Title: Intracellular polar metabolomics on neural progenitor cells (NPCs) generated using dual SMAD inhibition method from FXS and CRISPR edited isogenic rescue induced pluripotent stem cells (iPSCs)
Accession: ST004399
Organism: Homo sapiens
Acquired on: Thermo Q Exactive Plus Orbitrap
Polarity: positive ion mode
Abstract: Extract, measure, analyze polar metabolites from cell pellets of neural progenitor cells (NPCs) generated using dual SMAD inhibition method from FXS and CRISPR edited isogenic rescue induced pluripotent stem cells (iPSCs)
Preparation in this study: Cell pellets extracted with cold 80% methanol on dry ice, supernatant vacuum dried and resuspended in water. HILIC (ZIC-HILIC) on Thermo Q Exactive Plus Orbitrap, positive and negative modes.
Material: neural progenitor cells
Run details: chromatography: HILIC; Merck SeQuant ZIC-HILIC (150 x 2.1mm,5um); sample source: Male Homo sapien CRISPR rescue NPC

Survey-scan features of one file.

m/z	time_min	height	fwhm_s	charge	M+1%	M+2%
149.060	4.82	1.3e5	14	-	-	-
158.117	4.82	1.0e5	72	-	-	-
193.108	4.82	6.6e4	70	-	-	-
170.092	4.82	5.7e4	20	-	-	-
345.086	4.82	4.7e4	17	-	-	-
150.077	4.84	2.4e5	7	-	-	-
144.081	4.84	1.5e5	12	-	-	-
159.076	4.84	1.1e5	73	-	-	-
107.049	4.84	7.9e4	14	-	-	-
178.097	4.84	7.6e4	75	-	-	-
122.096	4.84	7.6e4	96	-	-	-
136.076	4.84	5.8e4	6	-	-	-
244.063	4.84	5.5e4	7	-	-	-
118.065	4.86	3.1e5	19	-	-	-
210.050	4.86	2.4e5	16	-	-	-
131.162	4.86	1.3e5	147	-	-	-
146.117	4.86	1.1e5	40	-	-	-
190.086	4.86	1.0e5	13	-	-	-
131.049	4.86	8.1e4	11	-	-	-
182.048	4.86	7.5e4	37	-	-	-
267.144	4.86	5.8e4	22	-	-	-
402.233	4.86	5.2e4	16	-	-	-
157.045	4.86	4.8e4	27	-	-	-
118.082	4.89	1.4e5	23	-	-	-
184.108	4.89	1.0e5	99	-	-	-
178.133	4.89	1.0e5	22	-	-	-
546.487	4.89	9.2e4	43	-	-	-
170.096	4.89	8.6e4	116	-	-	-
316.190	4.89	5.9e4	12	-	-	-
192.102	4.89	5.2e4	14	-	-	-
156.149	4.89	4.9e4	12	-	-	-
89.071	4.91	7.7e4	168	-	-	-
230.117	4.91	6.3e4	9	-	-	-
171.138	4.91	5.4e4	7	-	-	-
276.144	4.91	5.1e4	7	-	-	-
207.124	4.91	5.0e4	14	-	-	-
105.070	4.94	7.9e4	20	-	-	-
355.368	4.94	7.8e4	89	-	-	-
541.262	4.94	5.8e4	23	-	-	-
154.050	4.94	5.6e4	27	-	-	-
